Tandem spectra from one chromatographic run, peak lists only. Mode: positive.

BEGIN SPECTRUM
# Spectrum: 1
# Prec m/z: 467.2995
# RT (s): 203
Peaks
(89.064, 70)
(103.041, 65)
(148.073, 40)
(177.114, 49)
(221.143, 100)
(243.151, 68)
(279.146, 50)
(319.193, 38)
(425.236, 39)
(444.012, 40)
END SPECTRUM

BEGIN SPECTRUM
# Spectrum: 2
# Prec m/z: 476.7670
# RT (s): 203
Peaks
(103.040, 100)
(133.087, 90)
(235.115, 37)
(279.140, 39)
(296.175, 31)
(361.201, 31)
(394.192, 35)
(466.279, 43)
(466.778, 33)
(468.249, 48)
END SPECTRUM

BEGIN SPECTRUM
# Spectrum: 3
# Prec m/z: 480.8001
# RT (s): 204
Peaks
(89.060, 31)
(103.041, 17)
(133.086, 100)
(155.104, 13)
(177.114, 74)
(221.138, 53)
(232.134, 11)
(243.144, 18)
(254.142, 16)
(450.272, 12)
END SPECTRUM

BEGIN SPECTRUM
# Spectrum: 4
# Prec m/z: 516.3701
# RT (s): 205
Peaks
(133.088, 71)
(189.122, 27)
(231.120, 30)
(254.144, 32)
(308.180, 29)
(393.200, 26)
(395.151, 26)
(471.313, 41)
(514.184, 27)
(516.372, 100)
END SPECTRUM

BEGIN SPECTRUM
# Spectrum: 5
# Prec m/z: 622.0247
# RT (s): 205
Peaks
(227.924, 6)
(229.929, 7)
(269.958, 4)
(274.939, 5)
(393.970, 9)
(413.971, 4)
(457.998, 7)
(540.012, 14)
(620.385, 9)
(622.031, 100)
END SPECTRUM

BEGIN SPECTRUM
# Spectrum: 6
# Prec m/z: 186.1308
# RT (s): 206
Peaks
(109.063, 78)
(117.934, 59)
(127.094, 50)
(132.980, 73)
(145.102, 67)
(163.103, 40)
(163.120, 96)
(163.169, 53)
(167.103, 100)
(168.068, 74)
END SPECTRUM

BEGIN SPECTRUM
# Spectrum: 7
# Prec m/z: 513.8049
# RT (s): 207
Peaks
(89.062, 100)
(117.095, 25)
(133.087, 51)
(175.095, 26)
(177.114, 78)
(221.139, 47)
(320.180, 40)
(507.303, 26)
(511.177, 51)
(512.190, 32)
END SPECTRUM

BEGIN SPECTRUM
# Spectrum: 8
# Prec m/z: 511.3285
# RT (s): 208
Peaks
(103.041, 100)
(113.061, 34)
(133.088, 55)
(147.100, 38)
(177.111, 64)
(237.139, 37)
(377.245, 34)
(504.326, 33)
(508.285, 49)
(509.276, 71)
END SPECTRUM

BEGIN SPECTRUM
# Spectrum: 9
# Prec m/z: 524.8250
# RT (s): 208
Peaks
(89.060, 76)
(131.066, 35)
(133.086, 100)
(177.113, 80)
(219.126, 26)
(221.138, 31)
(265.168, 34)
(333.055, 32)
(523.271, 48)
(524.830, 33)
END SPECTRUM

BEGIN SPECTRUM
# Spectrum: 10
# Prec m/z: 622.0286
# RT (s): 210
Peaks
(246.987, 4)
(311.148, 4)
(329.969, 4)
(351.966, 5)
(366.153, 4)
(393.968, 8)
(556.662, 5)
(614.888, 7)
(620.385, 6)
(622.027, 100)
END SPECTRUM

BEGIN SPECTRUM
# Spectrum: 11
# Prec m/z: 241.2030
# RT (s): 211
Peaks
(84.082, 4)
(123.115, 15)
(124.120, 5)
(140.145, 3)
(142.151, 3)
(164.114, 3)
(184.131, 3)
(191.093, 3)
(219.045, 4)
(241.202, 100)
END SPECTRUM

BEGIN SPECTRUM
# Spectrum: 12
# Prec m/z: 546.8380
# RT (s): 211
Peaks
(89.062, 55)
(115.960, 19)
(117.092, 26)
(133.086, 100)
(147.067, 30)
(177.115, 48)
(193.051, 34)
(221.130, 24)
(529.318, 33)
(545.280, 29)
END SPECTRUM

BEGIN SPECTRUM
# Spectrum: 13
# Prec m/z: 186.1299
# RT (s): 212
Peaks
(99.060, 28)
(108.091, 22)
(121.103, 13)
(127.095, 14)
(130.122, 12)
(139.112, 13)
(140.119, 15)
(145.102, 15)
(163.117, 76)
(186.129, 100)
END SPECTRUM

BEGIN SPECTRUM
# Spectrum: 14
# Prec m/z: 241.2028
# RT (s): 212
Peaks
(123.115, 12)
(140.140, 5)
(201.186, 4)
(205.123, 6)
(207.100, 4)
(218.981, 4)
(223.171, 5)
(224.084, 4)
(226.177, 4)
(241.205, 100)
END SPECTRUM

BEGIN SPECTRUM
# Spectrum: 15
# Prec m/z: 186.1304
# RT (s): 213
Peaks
(99.063, 15)
(103.046, 13)
(121.103, 30)
(127.093, 14)
(145.108, 28)
(163.116, 43)
(163.143, 18)
(164.007, 12)
(168.126, 13)
(186.129, 100)
END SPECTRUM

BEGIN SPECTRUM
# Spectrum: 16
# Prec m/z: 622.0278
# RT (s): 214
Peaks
(161.117, 3)
(270.921, 5)
(289.946, 5)
(290.950, 4)
(300.165, 3)
(345.095, 4)
(540.003, 4)
(545.361, 3)
(620.423, 25)
(622.030, 100)
END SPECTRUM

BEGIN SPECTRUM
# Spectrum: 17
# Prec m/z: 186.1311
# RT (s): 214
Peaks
(97.080, 15)
(127.098, 31)
(140.116, 35)
(142.971, 20)
(145.114, 21)
(163.076, 12)
(163.114, 83)
(179.981, 17)
(183.134, 11)
(186.133, 100)
END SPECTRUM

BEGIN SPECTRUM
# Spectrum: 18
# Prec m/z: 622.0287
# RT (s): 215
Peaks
(89.062, 5)
(103.079, 4)
(133.086, 3)
(193.050, 36)
(237.077, 25)
(540.008, 4)
(607.295, 27)
(608.308, 4)
(620.419, 20)
(622.030, 100)
END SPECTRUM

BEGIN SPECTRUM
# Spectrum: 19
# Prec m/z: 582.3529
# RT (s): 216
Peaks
(103.042, 42)
(117.090, 31)
(133.088, 100)
(175.106, 50)
(177.110, 44)
(221.141, 34)
(350.196, 34)
(376.218, 31)
(579.299, 38)
(582.349, 50)
END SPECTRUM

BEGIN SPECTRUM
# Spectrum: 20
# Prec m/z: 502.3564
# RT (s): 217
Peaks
(89.066, 23)
(101.099, 22)
(133.084, 33)
(191.127, 20)
(195.122, 25)
(221.141, 21)
(329.137, 21)
(342.164, 25)
(485.333, 100)
(500.344, 34)
END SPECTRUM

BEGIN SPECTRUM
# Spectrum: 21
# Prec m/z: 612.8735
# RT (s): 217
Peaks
(80.058, 33)
(89.060, 66)
(131.070, 49)
(133.086, 100)
(177.112, 37)
(199.129, 40)
(274.185, 30)
(472.298, 29)
(611.328, 76)
(612.882, 27)
END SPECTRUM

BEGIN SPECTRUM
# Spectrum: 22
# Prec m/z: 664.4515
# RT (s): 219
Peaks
(177.119, 18)
(193.052, 31)
(227.928, 16)
(237.072, 46)
(281.107, 20)
(369.158, 17)
(622.033, 100)
(647.416, 21)
(651.313, 24)
(664.446, 48)
END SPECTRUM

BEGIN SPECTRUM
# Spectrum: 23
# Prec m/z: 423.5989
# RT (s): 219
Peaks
(118.092, 29)
(133.086, 100)
(135.096, 31)
(144.079, 25)
(177.093, 30)
(228.113, 33)
(251.092, 25)
(289.102, 25)
(348.726, 25)
(351.203, 24)
END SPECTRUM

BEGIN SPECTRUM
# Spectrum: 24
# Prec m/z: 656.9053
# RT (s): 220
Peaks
(89.062, 51)
(133.085, 64)
(177.114, 97)
(215.151, 28)
(244.152, 30)
(353.211, 42)
(356.192, 29)
(411.237, 29)
(653.945, 38)
(655.363, 100)
END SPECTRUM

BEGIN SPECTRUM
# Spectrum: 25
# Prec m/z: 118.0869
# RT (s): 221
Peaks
(76.927, 11)
(118.087, 100)
END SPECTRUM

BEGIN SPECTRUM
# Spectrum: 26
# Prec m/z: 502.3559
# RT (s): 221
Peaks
(87.045, 51)
(89.062, 34)
(147.103, 24)
(192.114, 31)
(221.136, 25)
(485.334, 26)
(499.354, 29)
(500.329, 28)
(500.374, 35)
(502.357, 100)
END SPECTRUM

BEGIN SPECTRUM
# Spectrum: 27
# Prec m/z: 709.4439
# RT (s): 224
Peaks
(103.039, 31)
(129.051, 37)
(133.086, 100)
(228.115, 48)
(268.125, 62)
(340.160, 35)
(341.003, 31)
(353.213, 33)
(457.444, 32)
(524.607, 41)
END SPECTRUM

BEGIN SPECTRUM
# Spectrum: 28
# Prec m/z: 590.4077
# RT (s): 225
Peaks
(89.067, 15)
(133.089, 9)
(147.105, 9)
(189.114, 8)
(262.192, 7)
(287.143, 7)
(573.392, 14)
(574.395, 7)
(588.387, 17)
(590.412, 100)
END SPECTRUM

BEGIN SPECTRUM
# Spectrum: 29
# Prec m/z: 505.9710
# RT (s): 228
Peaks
(133.088, 100)
(141.096, 29)
(162.127, 27)
(177.114, 35)
(197.109, 26)
(221.147, 69)
(232.139, 26)
(468.270, 37)
(504.268, 42)
(504.305, 48)
END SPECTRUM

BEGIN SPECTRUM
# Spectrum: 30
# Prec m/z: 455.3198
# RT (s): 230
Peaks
(133.090, 15)
(176.160, 18)
(193.051, 100)
(228.103, 16)
(237.074, 22)
(281.200, 17)
(300.202, 16)
(350.169, 21)
(453.253, 27)
(455.315, 32)
END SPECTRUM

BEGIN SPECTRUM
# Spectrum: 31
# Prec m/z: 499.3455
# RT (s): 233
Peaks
(90.063, 37)
(147.102, 100)
(166.090, 38)
(209.173, 34)
(249.173, 35)
(263.192, 44)
(276.083, 38)
(303.207, 39)
(321.229, 62)
(499.345, 58)
END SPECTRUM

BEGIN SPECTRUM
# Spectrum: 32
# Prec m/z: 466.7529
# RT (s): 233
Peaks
(102.088, 23)
(133.077, 20)
(189.113, 27)
(193.049, 100)
(237.073, 58)
(281.099, 21)
(282.115, 23)
(327.227, 20)
(349.225, 21)
(464.259, 20)
END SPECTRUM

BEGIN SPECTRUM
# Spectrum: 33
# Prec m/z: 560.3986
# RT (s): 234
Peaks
(103.075, 46)
(133.089, 29)
(159.102, 17)
(177.121, 17)
(227.178, 17)
(484.551, 17)
(543.363, 22)
(543.388, 19)
(558.390, 29)
(560.403, 100)
END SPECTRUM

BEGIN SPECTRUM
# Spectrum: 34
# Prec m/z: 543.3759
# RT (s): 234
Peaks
(89.061, 62)
(133.089, 73)
(149.021, 51)
(191.093, 41)
(191.128, 100)
(228.120, 40)
(241.224, 51)
(263.190, 40)
(351.261, 49)
(419.219, 49)
END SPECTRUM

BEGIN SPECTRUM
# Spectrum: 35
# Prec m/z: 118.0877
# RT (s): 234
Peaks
(76.931, 10)
(91.053, 10)
(108.021, 12)
(118.087, 100)
END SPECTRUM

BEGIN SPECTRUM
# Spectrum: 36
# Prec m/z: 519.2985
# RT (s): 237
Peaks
(149.028, 30)
(177.113, 22)
(193.048, 100)
(228.128, 21)
(237.078, 28)
(281.110, 21)
(282.105, 28)
(295.149, 34)
(494.760, 19)
(510.779, 24)
END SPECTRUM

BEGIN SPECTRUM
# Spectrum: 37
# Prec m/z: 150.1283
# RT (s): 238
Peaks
(91.056, 68)
(107.086, 38)
(119.091, 28)
(120.088, 16)
(132.005, 41)
(150.125, 100)
END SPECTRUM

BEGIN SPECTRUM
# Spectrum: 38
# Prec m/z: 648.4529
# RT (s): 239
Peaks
(89.059, 9)
(103.076, 7)
(132.105, 7)
(133.087, 47)
(201.153, 7)
(219.125, 7)
(221.138, 10)
(365.248, 8)
(631.417, 19)
(648.450, 100)
END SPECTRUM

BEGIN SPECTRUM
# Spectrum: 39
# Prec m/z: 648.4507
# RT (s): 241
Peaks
(101.063, 8)
(103.075, 11)
(133.087, 12)
(176.075, 11)
(193.049, 10)
(202.114, 9)
(205.044, 9)
(500.743, 9)
(631.417, 16)
(648.453, 100)
END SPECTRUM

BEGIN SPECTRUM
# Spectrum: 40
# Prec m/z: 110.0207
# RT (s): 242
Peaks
(87.007, 18)
(89.507, 16)
(98.513, 100)
END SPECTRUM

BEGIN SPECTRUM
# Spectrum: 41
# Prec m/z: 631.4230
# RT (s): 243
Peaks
(89.060, 48)
(103.079, 33)
(133.084, 83)
(155.098, 42)
(177.112, 51)
(193.050, 81)
(235.117, 32)
(503.286, 35)
(613.418, 33)
(629.364, 100)
END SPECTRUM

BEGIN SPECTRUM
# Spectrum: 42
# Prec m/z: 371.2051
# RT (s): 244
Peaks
(155.104, 40)
(164.998, 30)
(219.122, 29)
(237.112, 30)
(239.131, 34)
(249.163, 28)
(270.155, 31)
(279.194, 42)
(333.199, 59)
(335.183, 100)
END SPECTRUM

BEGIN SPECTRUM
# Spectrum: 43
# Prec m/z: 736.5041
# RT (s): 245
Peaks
(101.064, 34)
(103.074, 45)
(226.120, 31)
(387.171, 34)
(389.199, 30)
(416.264, 38)
(498.605, 30)
(719.492, 33)
(733.760, 37)
(736.505, 100)
END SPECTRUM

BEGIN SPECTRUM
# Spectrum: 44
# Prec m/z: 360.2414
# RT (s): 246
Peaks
(177.111, 50)
(193.090, 40)
(208.023, 39)
(278.193, 100)
(279.194, 35)
(299.194, 34)
(301.175, 30)
(323.185, 31)
(340.155, 30)
(358.211, 30)
END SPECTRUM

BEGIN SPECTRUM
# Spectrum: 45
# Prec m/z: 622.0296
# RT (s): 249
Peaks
(89.061, 11)
(133.086, 9)
(177.110, 6)
(288.946, 6)
(331.953, 6)
(476.000, 8)
(477.991, 7)
(540.002, 14)
(619.453, 6)
(622.029, 100)
END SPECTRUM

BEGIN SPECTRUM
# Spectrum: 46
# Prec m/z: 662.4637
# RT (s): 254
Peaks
(103.036, 15)
(103.076, 24)
(129.091, 21)
(133.086, 25)
(211.095, 20)
(228.168, 17)
(355.168, 20)
(480.143, 15)
(660.460, 24)
(662.468, 100)
END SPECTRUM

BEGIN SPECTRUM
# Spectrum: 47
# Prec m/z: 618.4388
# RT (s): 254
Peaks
(133.091, 33)
(147.064, 18)
(276.185, 18)
(293.189, 16)
(401.669, 23)
(539.993, 19)
(545.945, 16)
(565.232, 18)
(610.332, 15)
(618.447, 100)
END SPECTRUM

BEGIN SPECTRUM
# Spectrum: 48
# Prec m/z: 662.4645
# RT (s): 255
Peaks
(129.091, 41)
(147.101, 97)
(301.211, 43)
(302.279, 44)
(325.160, 42)
(414.149, 42)
(554.259, 39)
(646.409, 54)
(660.446, 100)
(662.462, 84)
END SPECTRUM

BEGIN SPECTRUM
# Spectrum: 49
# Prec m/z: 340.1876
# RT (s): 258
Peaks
(109.100, 9)
(147.080, 9)
(172.119, 10)
(246.201, 7)
(275.220, 12)
(299.162, 100)
(300.164, 14)
(317.191, 11)
(324.236, 7)
(340.187, 27)
END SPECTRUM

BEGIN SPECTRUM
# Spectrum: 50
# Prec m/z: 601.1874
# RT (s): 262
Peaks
(167.079, 10)
(177.108, 13)
(191.093, 11)
(207.093, 12)
(275.087, 11)
(281.101, 11)
(345.209, 12)
(352.129, 10)
(599.263, 12)
(601.189, 100)
END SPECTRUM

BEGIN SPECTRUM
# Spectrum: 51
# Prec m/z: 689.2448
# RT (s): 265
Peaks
(176.062, 6)
(228.123, 6)
(337.205, 7)
(355.190, 20)
(356.194, 7)
(683.435, 6)
(686.386, 10)
(687.339, 6)
(687.366, 6)
(689.242, 100)
END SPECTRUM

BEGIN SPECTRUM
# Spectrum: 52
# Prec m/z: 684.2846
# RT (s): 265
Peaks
(133.085, 45)
(193.049, 37)
(341.068, 100)
(355.183, 49)
(385.089, 91)
(429.116, 41)
(667.256, 69)
(681.441, 40)
(682.435, 30)
(684.282, 72)
END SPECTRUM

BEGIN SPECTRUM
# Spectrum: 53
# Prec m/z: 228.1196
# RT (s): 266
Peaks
(95.083, 13)
(156.089, 19)
(171.104, 11)
(175.146, 25)
(193.149, 24)
(202.102, 13)
(208.025, 16)
(209.155, 15)
(221.983, 13)
(228.121, 100)
END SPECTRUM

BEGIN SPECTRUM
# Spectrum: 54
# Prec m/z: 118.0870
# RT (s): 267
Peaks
(86.030, 16)
(91.056, 13)
(118.087, 100)
END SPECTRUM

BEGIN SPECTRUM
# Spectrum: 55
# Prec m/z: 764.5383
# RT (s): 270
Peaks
(117.059, 21)
(177.105, 13)
(205.141, 12)
(415.163, 18)
(421.193, 20)
(463.206, 13)
(585.311, 14)
(659.402, 12)
(762.556, 14)
(764.539, 100)
END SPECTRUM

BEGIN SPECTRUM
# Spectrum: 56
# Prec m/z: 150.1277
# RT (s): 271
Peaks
(91.054, 40)
(105.070, 14)
(119.088, 31)
(138.132, 3)
(150.131, 100)
END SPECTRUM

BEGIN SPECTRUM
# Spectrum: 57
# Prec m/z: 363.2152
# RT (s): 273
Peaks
(138.097, 19)
(181.119, 14)
(226.192, 14)
(255.134, 17)
(280.145, 17)
(286.051, 19)
(319.203, 17)
(361.191, 15)
(361.223, 16)
(363.212, 100)
END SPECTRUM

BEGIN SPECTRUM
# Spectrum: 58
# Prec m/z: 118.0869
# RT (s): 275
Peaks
(118.087, 100)
END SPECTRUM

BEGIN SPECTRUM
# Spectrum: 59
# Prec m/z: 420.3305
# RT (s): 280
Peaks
(121.104, 6)
(206.138, 7)
(252.143, 17)
(253.128, 5)
(254.211, 6)
(270.237, 9)
(292.203, 5)
(376.297, 6)
(401.315, 5)
(420.332, 100)
END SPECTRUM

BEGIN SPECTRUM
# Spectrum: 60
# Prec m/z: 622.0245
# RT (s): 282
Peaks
(118.087, 7)
(125.065, 7)
(245.164, 6)
(245.224, 6)
(253.947, 7)
(288.255, 13)
(290.933, 11)
(393.969, 10)
(540.017, 14)
(622.025, 100)
END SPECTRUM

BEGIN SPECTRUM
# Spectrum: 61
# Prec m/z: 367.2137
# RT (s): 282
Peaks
(111.123, 17)
(125.099, 20)
(167.106, 100)
(206.132, 17)
(285.185, 23)
(303.200, 20)
(321.203, 25)
(322.226, 18)
(348.253, 21)
(350.206, 26)
END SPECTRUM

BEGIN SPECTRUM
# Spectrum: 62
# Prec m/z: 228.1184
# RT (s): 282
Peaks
(100.966, 13)
(155.070, 4)
(158.066, 30)
(160.835, 4)
(173.142, 15)
(185.949, 19)
(186.830, 10)
(210.945, 15)
(228.120, 100)
END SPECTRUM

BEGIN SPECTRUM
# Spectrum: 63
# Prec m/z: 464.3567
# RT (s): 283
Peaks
(117.093, 64)
(163.090, 59)
(187.142, 64)
(205.158, 60)
(209.130, 53)
(254.214, 100)
(332.177, 57)
(389.343, 55)
(448.323, 69)
(461.957, 82)
END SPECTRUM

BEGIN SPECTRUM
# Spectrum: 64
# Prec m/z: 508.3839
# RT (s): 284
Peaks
(89.061, 8)
(99.991, 9)
(103.077, 11)
(118.087, 10)
(133.084, 8)
(146.083, 8)
(158.121, 8)
(294.194, 9)
(473.284, 8)
(508.381, 100)
END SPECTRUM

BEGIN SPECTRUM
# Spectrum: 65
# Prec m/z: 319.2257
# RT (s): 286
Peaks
(109.104, 69)
(127.072, 66)
(255.214, 68)
(256.217, 65)
(261.181, 60)
(263.160, 58)
(271.200, 67)
(273.216, 97)
(301.213, 100)
(302.213, 69)
END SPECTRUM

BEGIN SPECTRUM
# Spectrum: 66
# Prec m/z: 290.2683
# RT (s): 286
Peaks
(123.118, 12)
(157.119, 13)
(193.157, 12)
(213.123, 12)
(227.188, 20)
(242.244, 21)
(244.080, 12)
(246.139, 14)
(288.290, 19)
(290.266, 100)
END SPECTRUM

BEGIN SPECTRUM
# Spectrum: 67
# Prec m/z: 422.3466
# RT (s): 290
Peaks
(190.132, 2)
(242.248, 12)
(250.165, 3)
(254.164, 4)
(256.266, 3)
(272.262, 3)
(374.323, 7)
(375.321, 2)
(420.269, 2)
(422.348, 100)
END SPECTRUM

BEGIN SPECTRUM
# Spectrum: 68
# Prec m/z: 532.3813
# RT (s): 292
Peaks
(228.127, 11)
(243.120, 41)
(272.145, 15)
(288.143, 18)
(363.187, 29)
(364.195, 100)
(365.195, 32)
(400.306, 27)
(444.330, 37)
(532.380, 87)
END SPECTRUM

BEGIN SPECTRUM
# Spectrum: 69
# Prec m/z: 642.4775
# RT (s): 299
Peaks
(115.079, 7)
(147.103, 9)
(213.243, 6)
(281.110, 6)
(374.318, 7)
(403.733, 7)
(429.118, 10)
(431.775, 6)
(639.943, 7)
(642.478, 100)
END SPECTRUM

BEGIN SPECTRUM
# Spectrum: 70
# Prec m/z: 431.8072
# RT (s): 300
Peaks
(89.063, 80)
(133.089, 100)
(226.253, 30)
(237.154, 39)
(290.726, 40)
(304.246, 30)
(334.262, 52)
(360.312, 33)
(419.223, 37)
(431.807, 40)
END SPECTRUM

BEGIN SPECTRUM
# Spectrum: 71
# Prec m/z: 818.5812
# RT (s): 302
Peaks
(167.071, 11)
(185.125, 14)
(226.249, 12)
(357.197, 11)
(462.373, 12)
(495.139, 12)
(512.355, 12)
(583.399, 12)
(780.878, 16)
(818.577, 100)
END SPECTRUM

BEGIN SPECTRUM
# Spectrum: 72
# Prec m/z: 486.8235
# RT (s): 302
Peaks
(93.069, 95)
(135.106, 89)
(240.120, 91)
(253.200, 93)
(257.138, 92)
(307.054, 97)
(308.736, 100)
(379.258, 91)
(439.258, 89)
(485.316, 94)
END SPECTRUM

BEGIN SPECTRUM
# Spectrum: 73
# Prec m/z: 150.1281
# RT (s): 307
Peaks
(91.056, 25)
(119.083, 20)
(150.131, 100)
END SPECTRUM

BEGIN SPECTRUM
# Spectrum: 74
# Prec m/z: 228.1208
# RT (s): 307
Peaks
(131.975, 22)
(140.088, 26)
(156.086, 26)
(169.045, 11)
(187.152, 24)
(191.179, 25)
(201.128, 15)
(209.150, 15)
(211.129, 20)
(228.119, 100)
END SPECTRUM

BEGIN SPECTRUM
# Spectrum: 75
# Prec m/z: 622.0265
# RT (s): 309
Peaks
(145.118, 7)
(147.100, 11)
(225.164, 8)
(239.196, 6)
(331.961, 10)
(333.105, 7)
(351.962, 13)
(385.092, 7)
(475.996, 7)
(622.031, 100)
END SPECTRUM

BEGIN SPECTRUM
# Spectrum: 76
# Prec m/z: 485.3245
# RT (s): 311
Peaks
(244.033, 9)
(275.033, 9)
(315.192, 9)
(317.215, 11)
(337.252, 8)
(356.284, 10)
(428.290, 9)
(483.268, 12)
(483.330, 12)
(485.326, 100)
END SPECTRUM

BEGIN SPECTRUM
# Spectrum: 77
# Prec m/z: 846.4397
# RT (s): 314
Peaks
(119.087, 23)
(135.082, 9)
(147.064, 4)
(281.140, 11)
(415.212, 100)
(416.214, 25)
(432.236, 44)
(433.242, 11)
(437.196, 30)
END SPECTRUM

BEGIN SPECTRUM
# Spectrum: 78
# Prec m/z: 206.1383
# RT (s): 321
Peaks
(188.128, 13)
(206.137, 100)
END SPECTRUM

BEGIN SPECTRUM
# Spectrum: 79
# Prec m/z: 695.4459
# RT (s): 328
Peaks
(133.067, 6)
(341.207, 32)
(342.210, 21)
(345.213, 8)
(357.202, 7)
(359.220, 100)
(360.221, 32)
(692.418, 6)
(693.448, 10)
(695.440, 21)
END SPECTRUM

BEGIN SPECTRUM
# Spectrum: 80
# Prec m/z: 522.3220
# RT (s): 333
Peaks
(107.088, 7)
(177.115, 7)
(191.136, 7)
(276.158, 7)
(480.295, 12)
(481.291, 100)
(482.292, 25)
(483.302, 7)
(504.394, 5)
(516.273, 6)
END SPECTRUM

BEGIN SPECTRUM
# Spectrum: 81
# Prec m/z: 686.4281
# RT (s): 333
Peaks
(99.080, 8)
(145.114, 8)
(228.120, 100)
(229.122, 26)
(243.144, 10)
(257.149, 9)
(349.195, 11)
(369.239, 10)
(373.234, 10)
(522.531, 10)
END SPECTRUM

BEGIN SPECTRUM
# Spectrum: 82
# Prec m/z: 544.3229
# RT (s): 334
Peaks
(165.057, 6)
(226.107, 7)
(228.121, 100)
(229.128, 5)
(230.129, 9)
(328.696, 6)
(339.192, 12)
(386.250, 7)
(391.260, 6)
(501.384, 5)
END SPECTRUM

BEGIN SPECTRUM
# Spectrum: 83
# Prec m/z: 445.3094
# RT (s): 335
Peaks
(117.051, 5)
(192.194, 5)
(211.086, 6)
(240.246, 5)
(299.277, 6)
(425.389, 5)
(442.313, 10)
(443.259, 5)
(443.315, 26)
(445.309, 100)
END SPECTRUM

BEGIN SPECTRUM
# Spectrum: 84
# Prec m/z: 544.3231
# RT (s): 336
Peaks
(199.072, 10)
(228.123, 100)
(289.214, 11)
(300.165, 10)
(315.177, 10)
(371.165, 10)
(387.198, 10)
(472.357, 16)
(529.990, 14)
(542.404, 9)
END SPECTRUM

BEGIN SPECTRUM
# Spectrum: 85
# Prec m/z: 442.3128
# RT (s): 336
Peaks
(187.147, 6)
(190.082, 7)
(257.222, 6)
(383.246, 7)
(388.249, 8)
(397.288, 6)
(423.327, 16)
(424.327, 13)
(440.367, 14)
(442.314, 100)
END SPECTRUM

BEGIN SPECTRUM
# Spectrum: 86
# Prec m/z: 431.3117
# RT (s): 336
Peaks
(159.116, 9)
(161.137, 14)
(173.142, 9)
(175.150, 12)
(313.217, 12)
(395.286, 18)
(413.303, 100)
(414.303, 18)
(429.275, 11)
(429.298, 10)
END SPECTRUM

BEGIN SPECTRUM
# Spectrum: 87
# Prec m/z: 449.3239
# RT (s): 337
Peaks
(101.062, 42)
(345.240, 41)
(395.302, 61)
(396.292, 98)
(413.308, 59)
(414.318, 44)
(429.683, 42)
(430.794, 69)
(441.783, 100)
(447.323, 46)
END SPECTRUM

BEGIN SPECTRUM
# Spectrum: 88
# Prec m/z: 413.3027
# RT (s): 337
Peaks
(89.063, 68)
(101.060, 67)
(119.087, 90)
(168.073, 63)
(175.146, 71)
(233.150, 100)
(357.268, 67)
(395.293, 98)
(397.224, 71)
(413.305, 97)
END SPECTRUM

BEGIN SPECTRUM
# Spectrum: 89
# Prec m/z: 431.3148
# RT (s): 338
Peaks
(121.100, 25)
(133.083, 22)
(177.129, 18)
(195.137, 86)
(237.183, 20)
(284.216, 20)
(395.288, 27)
(413.298, 45)
(415.323, 21)
(431.313, 100)
END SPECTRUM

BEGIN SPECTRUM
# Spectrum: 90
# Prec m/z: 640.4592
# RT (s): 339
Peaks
(133.089, 17)
(213.247, 17)
(314.258, 19)
(402.324, 97)
(403.328, 33)
(446.344, 61)
(490.369, 24)
(491.376, 19)
(596.432, 15)
(640.468, 100)
END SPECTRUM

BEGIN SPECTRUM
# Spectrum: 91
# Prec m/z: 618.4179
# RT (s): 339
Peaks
(133.086, 6)
(177.117, 9)
(228.122, 5)
(244.089, 4)
(266.167, 4)
(360.219, 5)
(498.808, 4)
(580.317, 5)
(616.464, 8)
(618.420, 100)
END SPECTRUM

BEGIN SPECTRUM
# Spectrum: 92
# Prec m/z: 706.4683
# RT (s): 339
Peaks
(228.128, 7)
(230.040, 6)
(405.204, 7)
(505.304, 6)
(664.403, 7)
(672.842, 8)
(695.880, 8)
(703.385, 8)
(704.304, 6)
(706.468, 100)
END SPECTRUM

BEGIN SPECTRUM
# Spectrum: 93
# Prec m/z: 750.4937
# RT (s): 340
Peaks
(221.089, 12)
(260.118, 13)
(292.129, 15)
(311.197, 14)
(400.248, 14)
(603.430, 14)
(733.545, 13)
(746.967, 24)
(747.467, 14)
(750.497, 100)
END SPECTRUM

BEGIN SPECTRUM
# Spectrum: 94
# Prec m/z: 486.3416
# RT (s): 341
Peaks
(177.110, 24)
(187.117, 44)
(199.111, 19)
(289.175, 24)
(315.213, 18)
(371.159, 25)
(423.117, 18)
(467.372, 19)
(471.341, 20)
(486.345, 100)
END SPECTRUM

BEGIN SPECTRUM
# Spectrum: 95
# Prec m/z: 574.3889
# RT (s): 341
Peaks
(161.117, 8)
(172.111, 7)
(177.112, 11)
(261.130, 8)
(315.192, 6)
(315.215, 6)
(472.363, 7)
(534.750, 6)
(572.405, 9)
(574.393, 100)
END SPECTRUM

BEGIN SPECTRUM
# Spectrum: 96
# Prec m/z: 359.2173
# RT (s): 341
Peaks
(109.104, 14)
(157.080, 13)
(187.110, 68)
(193.122, 17)
(227.151, 17)
(315.195, 68)
(316.199, 23)
(357.179, 14)
(357.279, 14)
(359.218, 100)
END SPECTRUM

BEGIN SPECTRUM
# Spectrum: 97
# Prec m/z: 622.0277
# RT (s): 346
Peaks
(101.072, 7)
(229.923, 7)
(246.926, 7)
(255.223, 7)
(269.939, 9)
(319.224, 10)
(478.000, 15)
(539.997, 12)
(619.435, 7)
(622.027, 100)
END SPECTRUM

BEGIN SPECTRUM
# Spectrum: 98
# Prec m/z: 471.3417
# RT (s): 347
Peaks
(216.148, 71)
(257.234, 72)
(277.191, 78)
(332.156, 66)
(387.154, 68)
(426.338, 71)
(428.173, 94)
(428.328, 62)
(453.322, 100)
(469.320, 97)
END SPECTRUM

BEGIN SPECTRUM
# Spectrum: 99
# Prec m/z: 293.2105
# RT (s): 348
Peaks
(163.145, 22)
(165.128, 22)
(191.109, 22)
(233.193, 16)
(235.225, 26)
(271.095, 19)
(291.193, 35)
(293.209, 100)
END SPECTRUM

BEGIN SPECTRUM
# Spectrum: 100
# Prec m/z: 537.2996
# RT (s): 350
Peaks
(133.092, 35)
(147.103, 36)
(203.065, 29)
(221.148, 31)
(228.119, 30)
(341.207, 67)
(349.177, 32)
(448.358, 29)
(473.955, 31)
(537.301, 100)
END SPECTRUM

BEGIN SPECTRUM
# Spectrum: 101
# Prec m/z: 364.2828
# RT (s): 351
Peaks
(191.144, 5)
(194.105, 5)
(255.214, 10)
(273.226, 12)
(302.230, 10)
(319.226, 100)
(321.237, 7)
(323.190, 5)
(354.188, 7)
(364.278, 9)
END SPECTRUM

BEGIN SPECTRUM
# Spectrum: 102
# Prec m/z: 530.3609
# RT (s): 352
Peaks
(100.108, 5)
(103.079, 5)
(175.079, 5)
(177.110, 9)
(247.175, 5)
(275.149, 5)
(507.302, 6)
(528.369, 5)
(528.399, 6)
(530.362, 100)
END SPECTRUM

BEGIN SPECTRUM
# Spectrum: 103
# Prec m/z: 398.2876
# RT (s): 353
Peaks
(101.061, 5)
(177.115, 6)
(314.290, 6)
(343.266, 5)
(363.190, 7)
(365.717, 7)
(377.209, 5)
(379.310, 21)
(396.273, 6)
(398.286, 100)
END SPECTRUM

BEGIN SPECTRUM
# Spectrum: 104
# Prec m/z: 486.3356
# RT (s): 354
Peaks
(89.061, 7)
(123.088, 8)
(199.092, 9)
(387.167, 8)
(428.327, 11)
(456.258, 7)
(483.292, 7)
(484.252, 8)
(484.323, 11)
(486.341, 100)
END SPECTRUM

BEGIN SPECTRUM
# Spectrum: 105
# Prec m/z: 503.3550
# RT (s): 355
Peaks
(173.137, 5)
(189.169, 6)
(309.211, 4)
(319.219, 5)
(327.203, 5)
(357.166, 5)
(392.191, 5)
(393.212, 8)
(501.311, 12)
(503.358, 100)
END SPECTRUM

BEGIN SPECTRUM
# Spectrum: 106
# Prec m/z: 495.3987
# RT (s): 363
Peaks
(240.232, 45)
(241.232, 4)
(254.247, 100)
(255.250, 33)
(450.382, 5)
(478.372, 29)
(479.375, 8)
(492.388, 14)
(493.388, 8)
END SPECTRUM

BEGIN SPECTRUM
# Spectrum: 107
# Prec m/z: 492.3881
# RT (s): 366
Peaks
(240.228, 4)
(254.249, 100)
(255.251, 13)
(448.354, 7)
(492.393, 22)
END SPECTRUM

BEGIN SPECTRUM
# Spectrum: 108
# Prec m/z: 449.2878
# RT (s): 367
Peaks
(128.079, 3)
(143.116, 3)
(235.163, 3)
(254.251, 28)
(257.230, 3)
(388.227, 4)
(393.189, 3)
(404.335, 3)
(411.220, 4)
(449.287, 100)
END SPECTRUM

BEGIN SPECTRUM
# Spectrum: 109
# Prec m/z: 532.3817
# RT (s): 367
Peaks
(277.213, 20)
(329.211, 17)
(384.304, 22)
(471.343, 33)
(493.330, 100)
(494.336, 31)
(515.372, 17)
(516.358, 16)
(529.002, 16)
(532.380, 60)
END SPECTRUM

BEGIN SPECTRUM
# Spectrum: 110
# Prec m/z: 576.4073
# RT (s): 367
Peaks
(87.065, 85)
(101.097, 57)
(133.088, 98)
(135.084, 56)
(192.144, 56)
(217.154, 63)
(233.187, 70)
(343.243, 66)
(535.358, 63)
(559.373, 100)
END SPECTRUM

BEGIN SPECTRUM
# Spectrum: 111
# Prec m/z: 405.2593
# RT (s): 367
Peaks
(84.950, 13)
(185.133, 14)
(216.169, 16)
(254.249, 100)
(273.157, 15)
(342.182, 12)
(344.222, 16)
(362.331, 14)
(385.720, 13)
(405.259, 69)
END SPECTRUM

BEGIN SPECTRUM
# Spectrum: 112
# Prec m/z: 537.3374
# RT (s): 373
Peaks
(133.089, 13)
(227.199, 10)
(229.220, 8)
(240.232, 10)
(296.162, 7)
(349.266, 6)
(465.252, 8)
(497.355, 7)
(507.327, 6)
(537.342, 100)
END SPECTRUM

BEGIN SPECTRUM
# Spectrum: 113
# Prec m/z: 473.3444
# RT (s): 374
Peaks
(133.105, 3)
(203.180, 3)
(227.200, 12)
(235.167, 3)
(455.359, 9)
(456.358, 3)
(470.295, 5)
(470.345, 4)
(471.350, 7)
(473.344, 100)
END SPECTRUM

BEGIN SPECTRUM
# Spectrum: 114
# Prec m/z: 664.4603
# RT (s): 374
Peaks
(325.214, 53)
(326.216, 10)
(343.224, 100)
(344.228, 28)
(366.239, 5)
(384.249, 6)
(664.464, 13)
END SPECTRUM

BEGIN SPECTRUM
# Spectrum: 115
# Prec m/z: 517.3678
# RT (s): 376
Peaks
(89.059, 8)
(133.089, 10)
(177.113, 9)
(240.232, 5)
(317.285, 5)
(321.236, 5)
(451.232, 6)
(514.343, 5)
(515.374, 6)
(517.369, 100)
END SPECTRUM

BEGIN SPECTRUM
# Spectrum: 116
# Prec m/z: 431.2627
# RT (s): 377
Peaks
(89.061, 10)
(188.122, 6)
(227.200, 42)
(228.119, 12)
(228.203, 11)
(232.127, 6)
(267.057, 8)
(287.209, 7)
(429.320, 100)
(431.261, 22)
END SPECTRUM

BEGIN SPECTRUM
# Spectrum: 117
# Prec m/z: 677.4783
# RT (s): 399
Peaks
(133.088, 2)
(177.116, 3)
(261.225, 2)
(305.251, 3)
(349.279, 1)
(535.319, 1)
(673.507, 1)
(674.478, 1)
(675.470, 9)
(677.480, 100)
END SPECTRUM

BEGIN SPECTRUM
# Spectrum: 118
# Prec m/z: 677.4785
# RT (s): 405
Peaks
(133.086, 5)
(228.125, 2)
(349.274, 2)
(457.298, 2)
(467.285, 2)
(571.390, 2)
(674.393, 2)
(675.417, 3)
(675.460, 13)
(677.480, 100)
END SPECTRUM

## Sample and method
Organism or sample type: Homo sapiens
Instrument: maXis
Preparation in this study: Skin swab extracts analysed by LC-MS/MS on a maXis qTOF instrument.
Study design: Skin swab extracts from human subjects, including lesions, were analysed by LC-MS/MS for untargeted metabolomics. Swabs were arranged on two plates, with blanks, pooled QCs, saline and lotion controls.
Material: skin swab extract
Data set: skin swabs
Keywords: skin swabs, lesions
